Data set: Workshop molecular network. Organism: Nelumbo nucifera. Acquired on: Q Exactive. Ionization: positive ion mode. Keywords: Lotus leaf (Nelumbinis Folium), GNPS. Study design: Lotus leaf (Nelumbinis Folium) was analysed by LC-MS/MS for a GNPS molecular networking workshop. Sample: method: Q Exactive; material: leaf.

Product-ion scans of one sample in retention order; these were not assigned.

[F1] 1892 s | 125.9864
++++, over 50%: 84.9601
++, 4 to 15%: 60.9583,81.0147,90.0198,102.9705

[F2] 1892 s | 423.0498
++++, over 50%: 377.0171
+++, 15 to 50%: 359.0092,378.0225,395.0288
++, 4 to 15%: 240.0311,278.3268,360.0088,376.9716,383.1689,396.0283,421.2149

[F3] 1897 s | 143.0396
++++, over 50%: 79.0183,120.0236
+++, 15 to 50%: 70.0131,84.9601,88.0235,102.0132
++, 4 to 15%: 56.9655,60.9871,78.9975,97.0079,121.9662

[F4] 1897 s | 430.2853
++++, over 50%: 212.1178,219.1739
+++, 15 to 50%: 220.1775
++, 4 to 15%: 89.0601,98.9845,213.1216,216.1228,430.2834

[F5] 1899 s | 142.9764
++++, over 50%: 79.0183,120.0236
+++, 15 to 50%: 70.0131,84.9601,88.0235,102.0132
++, 4 to 15%: 56.9655,60.9871,78.9975,97.0079,121.9662

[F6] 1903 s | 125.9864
++++, over 50%: 84.9601
++, 4 to 15%: 60.9583,81.0148,84.0156,90.0200,102.9705

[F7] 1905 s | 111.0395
++++, over 50%: 87.0044
+++, 15 to 50%: 77.9992
++, 4 to 15%: 56.9655,70.9584,72.9376,79.0183,88.0046,88.0234,89.0023,96.0096,97.0098

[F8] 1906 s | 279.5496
++++, over 50%: 249.0902
+++, 15 to 50%: 250.0937
++, 4 to 15%: 219.0799

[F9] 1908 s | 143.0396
++++, over 50%: 79.0183,120.0236
+++, 15 to 50%: 70.0131,84.9601,88.0235,102.0132
++, 4 to 15%: 56.9655,60.9871,78.9975,97.0078,121.9661

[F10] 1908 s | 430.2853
++++, over 50%: 212.1178,219.1740
+++, 15 to 50%: 220.1773
++, 4 to 15%: 98.9842,213.1209,216.1229

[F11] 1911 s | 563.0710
++++, over 50%: 391.0325
+++, 15 to 50%: 373.0222,392.0369,409.0419
++, 4 to 15%: 89.0600,133.0858,355.0130,374.0218,391.0831

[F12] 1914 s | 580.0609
++++, over 50%: 391.0324
+++, 15 to 50%: 373.0222,392.0366,409.0436
++, 4 to 15%: 89.0600,127.0386,317.0641,355.0119,410.0462,517.0646

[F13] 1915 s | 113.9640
++++, over 50%: 71.0296,72.9376
+++, 15 to 50%: 80.0348,91.0014,91.9999
++, 4 to 15%: 55.9351,56.9655,62.0244,69.0704,70.9585,72.0284,81.9963,82.9946,89.0022,90.9481,113.9638

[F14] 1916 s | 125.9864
++++, over 50%: 84.9601
++, 4 to 15%: 60.9583,81.0147,90.0200,102.9704

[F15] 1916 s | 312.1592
++++, over 50%: 265.1216
+++, 15 to 50%: 250.0982,251.1042,252.1135,266.1249
++, 4 to 15%: 209.0780,213.0730,234.1033,312.1587

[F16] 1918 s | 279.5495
++++, over 50%: 249.0903
+++, 15 to 50%: 250.0938
++, 4 to 15%: 149.0231,219.0802

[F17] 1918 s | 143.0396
++++, over 50%: 79.0183,120.0235
+++, 15 to 50%: 70.0131,84.9601,88.0235,102.0132
++, 4 to 15%: 56.9655,60.9871,78.9975,97.0078,121.9662

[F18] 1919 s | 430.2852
++++, over 50%: 212.1179,219.1740
+++, 15 to 50%: 220.1770
++, 4 to 15%: 89.0601,98.9844,213.1216,216.1230,303.0469,317.0643,391.0339,430.2840

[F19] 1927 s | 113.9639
++++, over 50%: 71.0296,72.9377
+++, 15 to 50%: 80.0348,91.0015,91.9999
++, 4 to 15%: 55.9351,56.9655,62.0244,69.0704,70.9585,70.9809,72.0284,79.0547,81.9963,89.0023,90.9481,113.9638

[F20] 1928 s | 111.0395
++++, over 50%: 87.0044
+++, 15 to 50%: 77.9992,88.0046
++, 4 to 15%: 56.9655,70.9584,72.9376,79.0184,88.0235,89.0021,96.0096,97.0098

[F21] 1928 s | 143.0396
++++, over 50%: 79.0183,120.0236
+++, 15 to 50%: 70.0131,84.9601,88.0235,102.0132
++, 4 to 15%: 56.9655,60.9871,78.9976,97.0079,121.9661

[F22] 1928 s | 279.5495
++++, over 50%: 249.0904
+++, 15 to 50%: 250.0938
++, 4 to 15%: 149.0231,219.0800

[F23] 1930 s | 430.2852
++++, over 50%: 212.1179,219.1740
+++, 15 to 50%: 220.1776
++, 4 to 15%: 89.0600,98.9845,213.1212,216.1227,430.2833

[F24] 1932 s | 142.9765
++++, over 50%: 79.0183,120.0236
+++, 15 to 50%: 70.0131,84.9601,88.0235,102.0132
++, 4 to 15%: 56.9655,60.9871,78.9975,97.0078,121.9661

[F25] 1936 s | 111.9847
++++, over 50%: 87.0044
+++, 15 to 50%: 56.9655,79.0183,88.0046
++, 4 to 15%: 70.0132,70.9584,70.9810,72.9376,77.9992,88.0234,89.0023,96.0096,97.0098,98.0075

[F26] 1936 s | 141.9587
++++, over 50%: 79.0183,120.0235
+++, 15 to 50%: 70.0131,88.0235,102.0132
++, 4 to 15%: 56.9655,60.9871,78.9975,84.9600,97.0078

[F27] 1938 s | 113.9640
++++, over 50%: 71.0296,72.9376
+++, 15 to 50%: 80.0348,91.0015,91.9999
++, 4 to 15%: 55.9351,56.9655,62.0244,69.0704,70.9584,72.0284,81.9963,82.9948,89.0022,90.9481,113.9637

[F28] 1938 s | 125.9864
++++, over 50%: 84.9601
+++, 15 to 50%: 81.0147
++, 4 to 15%: 56.9655,60.9583,72.0096,84.0155,90.0199,102.9704

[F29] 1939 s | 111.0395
++++, over 50%: 87.0044
+++, 15 to 50%: 77.9992,88.0045
++, 4 to 15%: 56.9655,70.9584,72.9376,79.0183,88.0234,89.0022,96.0095,97.0098

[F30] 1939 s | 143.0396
++++, over 50%: 79.0183,120.0236
+++, 15 to 50%: 70.0131,84.9601,88.0235,102.0132
++, 4 to 15%: 56.9655,60.9871,78.9975,97.0079,121.9661

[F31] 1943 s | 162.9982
++++, over 50%: 82.0142,100.0246
+++, 15 to 50%: 118.0349,121.9578
++, 4 to 15%: 84.9601,101.9500,111.0235,121.0648,123.0401,123.9547,128.9507,138.0341,139.9819,161.0956

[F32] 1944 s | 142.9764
++++, over 50%: 79.0183,120.0236
+++, 15 to 50%: 70.0131,84.9601,88.0235,102.0132
++, 4 to 15%: 56.9655,60.9584,60.9871,78.9975,97.0079,121.9661

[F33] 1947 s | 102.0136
++++, over 50%: 56.9655,79.0183
+++, 15 to 50%: 70.0131,88.0235
++, 4 to 15%: 60.0451

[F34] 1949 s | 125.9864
++++, over 50%: 84.9601
++, 4 to 15%: 60.9583,81.0148,84.0155,90.0200,102.9706

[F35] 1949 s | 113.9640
++++, over 50%: 71.0296,72.9376
+++, 15 to 50%: 80.0348,91.0015
++, 4 to 15%: 56.9654,62.0244,69.0706,72.0283,81.9962,89.0022,90.9480,91.9999,113.9637

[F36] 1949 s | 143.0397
++++, over 50%: 79.0183,120.0236
+++, 15 to 50%: 70.0131,84.9601,88.0235,102.0132
++, 4 to 15%: 56.9655,60.9583,60.9871,78.9975,97.0079,121.9661

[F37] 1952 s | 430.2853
++++, over 50%: 212.1178,219.1739
++, 4 to 15%: 98.9844,146.0810,213.1214,216.1225,220.1772,430.2831

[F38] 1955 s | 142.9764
++++, over 50%: 79.0183,120.0235
+++, 15 to 50%: 70.0131,84.9601,88.0235,102.0132
++, 4 to 15%: 56.9655,60.9871,78.9975,97.0079,121.9661

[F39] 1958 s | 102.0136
++++, over 50%: 56.9655,79.0183
+++, 15 to 50%: 70.0131,88.0235
++, 4 to 15%: 60.0450

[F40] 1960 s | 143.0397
++++, over 50%: 79.0183,120.0235
+++, 15 to 50%: 70.0131,84.9600,88.0235,102.0132
++, 4 to 15%: 56.9654,60.9870,78.9975,97.0078,121.9660

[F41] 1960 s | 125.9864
++++, over 50%: 84.9601
++, 4 to 15%: 60.9584,81.0148,90.0199,102.9705

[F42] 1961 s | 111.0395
++++, over 50%: 87.0044
+++, 15 to 50%: 77.9992,88.0045
++, 4 to 15%: 56.9655,72.9376,79.0183,88.0234,89.0022,96.0096,97.0098

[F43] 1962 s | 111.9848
++++, over 50%: 87.0044
+++, 15 to 50%: 56.9655,77.9992,88.0046
++, 4 to 15%: 69.0704,70.0131,70.9584,70.9811,72.9377,79.0183,88.0234,89.0022,96.0097,97.0098,98.0075

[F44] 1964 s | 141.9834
++++, over 50%: 79.0183,120.0236
+++, 15 to 50%: 70.0131,88.0235,102.0132
++, 4 to 15%: 56.9655,60.9871,78.9975,84.9601,97.0078

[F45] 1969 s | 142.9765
++++, over 50%: 79.0183,120.0236
+++, 15 to 50%: 70.0131,84.9601,88.0235,102.0132
++, 4 to 15%: 56.9655,60.9583,60.9871,78.9975,97.0079,121.9662

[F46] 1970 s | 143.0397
++++, over 50%: 79.0183,120.0236
+++, 15 to 50%: 70.0131,84.9601,88.0235,102.0132
++, 4 to 15%: 56.9655,60.9583,60.9871,78.9975,97.0078,121.9662

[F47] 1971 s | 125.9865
++++, over 50%: 84.9601
++, 4 to 15%: 60.9584,81.0148,90.0200,102.9705

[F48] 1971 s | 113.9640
++++, over 50%: 71.0296,72.9377
+++, 15 to 50%: 80.0348,91.0015,91.9999
++, 4 to 15%: 56.9655,62.0244,69.0704,72.0284,81.9963,89.0022,90.9481,113.9637

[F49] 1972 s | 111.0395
++++, over 50%: 87.0045
+++, 15 to 50%: 77.9992,88.0046
++, 4 to 15%: 56.9655,70.9584,79.0184,88.0235,89.0023,96.0096,97.0099

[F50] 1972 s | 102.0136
++++, over 50%: 56.9655,79.0183
+++, 15 to 50%: 70.0131,88.0235
++, 4 to 15%: 60.0451

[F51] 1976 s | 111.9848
++++, over 50%: 87.0044
+++, 15 to 50%: 56.9655,77.9992,88.0046
++, 4 to 15%: 69.0704,70.0130,70.9585,70.9810,72.9376,79.0183,88.0235,89.0023,96.0096,97.0098,98.0075

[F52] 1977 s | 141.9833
++++, over 50%: 79.0183,120.0236
+++, 15 to 50%: 70.0131,88.0235,102.0132
++, 4 to 15%: 56.9655,60.9871,78.9975,84.9601,97.0078

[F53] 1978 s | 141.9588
++++, over 50%: 79.0183,120.0236
+++, 15 to 50%: 70.0131,88.0235,102.0132
++, 4 to 15%: 56.9655,60.9871,78.9975,84.9601,97.0078

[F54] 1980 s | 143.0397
++++, over 50%: 79.0183,120.0236
+++, 15 to 50%: 70.0131,84.9601,88.0235,102.0133
++, 4 to 15%: 56.9655,60.9871,78.9975,97.0079,121.9661

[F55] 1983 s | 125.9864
++++, over 50%: 84.9601
++, 4 to 15%: 60.9584,81.0147,90.0199,102.9705

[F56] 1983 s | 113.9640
++++, over 50%: 71.0296,72.9376
+++, 15 to 50%: 80.0348,91.0014,91.9999
++, 4 to 15%: 56.9655,62.0244,69.0704,72.0283,81.9963,82.9946,89.0022,90.9480,113.9637

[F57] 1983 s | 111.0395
++++, over 50%: 87.0044
+++, 15 to 50%: 77.9992,88.0046
++, 4 to 15%: 56.9655,79.0184,88.0235,89.0022,96.0096,97.0098

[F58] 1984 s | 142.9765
++++, over 50%: 79.0183,120.0236
+++, 15 to 50%: 70.0131,84.9601,88.0235,102.0132
++, 4 to 15%: 56.9655,60.9871,78.9975,97.0078,121.9662

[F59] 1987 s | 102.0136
++++, over 50%: 56.9655,79.0183
+++, 15 to 50%: 70.0131,88.0235
++, 4 to 15%: 60.0451

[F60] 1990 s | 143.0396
++++, over 50%: 79.0183,120.0236
+++, 15 to 50%: 70.0131,84.9601,88.0235,102.0132
++, 4 to 15%: 56.9655,60.9871,78.9975,97.0079,121.9662

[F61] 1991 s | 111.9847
++++, over 50%: 87.0044
+++, 15 to 50%: 56.9655,88.0046
++, 4 to 15%: 69.0705,70.9584,70.9811,72.9376,77.9992,79.0183,88.0235,89.0022,96.0095,97.0098,98.0075

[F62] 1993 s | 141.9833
++++, over 50%: 79.0183,120.0236
+++, 15 to 50%: 70.0131,88.0235,102.0132
++, 4 to 15%: 56.9655,60.9871,78.9975,84.9601,97.0078

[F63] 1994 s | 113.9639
++++, over 50%: 71.0296,72.9377
+++, 15 to 50%: 80.0348,91.0015,91.9999
++, 4 to 15%: 56.9655,62.0243,69.0705,72.0284,81.9962,82.9948,89.0023,90.9480,113.9637

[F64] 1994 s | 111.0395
++++, over 50%: 87.0044
+++, 15 to 50%: 77.9992,88.0045
++, 4 to 15%: 56.9655,70.9584,79.0183,88.0234,89.0022,96.0096,97.0098

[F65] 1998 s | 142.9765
++++, over 50%: 79.0183,120.0235
+++, 15 to 50%: 70.0131,84.9601,88.0235,102.0132
++, 4 to 15%: 56.9654,60.9871,78.9975,97.0078,121.9661

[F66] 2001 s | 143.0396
++++, over 50%: 79.0183,120.0235
+++, 15 to 50%: 70.0131,84.9601,88.0235,102.0132
++, 4 to 15%: 56.9655,60.9871,78.9975,97.0078,121.9661

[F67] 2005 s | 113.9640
++++, over 50%: 71.0296,72.9376
+++, 15 to 50%: 80.0348,91.0014,91.9999
++, 4 to 15%: 56.9655,62.0244,69.0704,72.0284,81.9962,89.0021,90.9481,113.9638

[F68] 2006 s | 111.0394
++++, over 50%: 87.0044
+++, 15 to 50%: 77.9992,88.0046
++, 4 to 15%: 56.9655,70.9584,79.0184,88.0235,89.0022,96.0096,97.0098

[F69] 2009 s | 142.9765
++++, over 50%: 79.0183,120.0236
+++, 15 to 50%: 70.0131,84.9601,88.0235,102.0132
++, 4 to 15%: 56.9655,60.9871,78.9975,97.0078,121.9662

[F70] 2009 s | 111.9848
++++, over 50%: 87.0044
+++, 15 to 50%: 56.9655,88.0046
++, 4 to 15%: 69.0705,70.9584,70.9811,72.9377,77.9992,79.0183,88.0235,89.0022,96.0095,97.0098,98.0076

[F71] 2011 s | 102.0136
++++, over 50%: 56.9655,79.0183
+++, 15 to 50%: 70.0131,88.0235
++, 4 to 15%: 60.0451

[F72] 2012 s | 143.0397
++++, over 50%: 79.0183,120.0235
+++, 15 to 50%: 70.0131,84.9601,88.0235,102.0132
++, 4 to 15%: 56.9655,60.9583,60.9871,78.9975,97.0079,121.9661,122.0191

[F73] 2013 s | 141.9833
++++, over 50%: 79.0183,120.0236
+++, 15 to 50%: 70.0131,88.0235,102.0132
++, 4 to 15%: 56.9655,60.9871,78.9975,84.9601,97.0079

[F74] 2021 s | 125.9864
++++, over 50%: 84.9601
+++, 15 to 50%: 81.0147
++, 4 to 15%: 60.9583,90.0199,102.9705
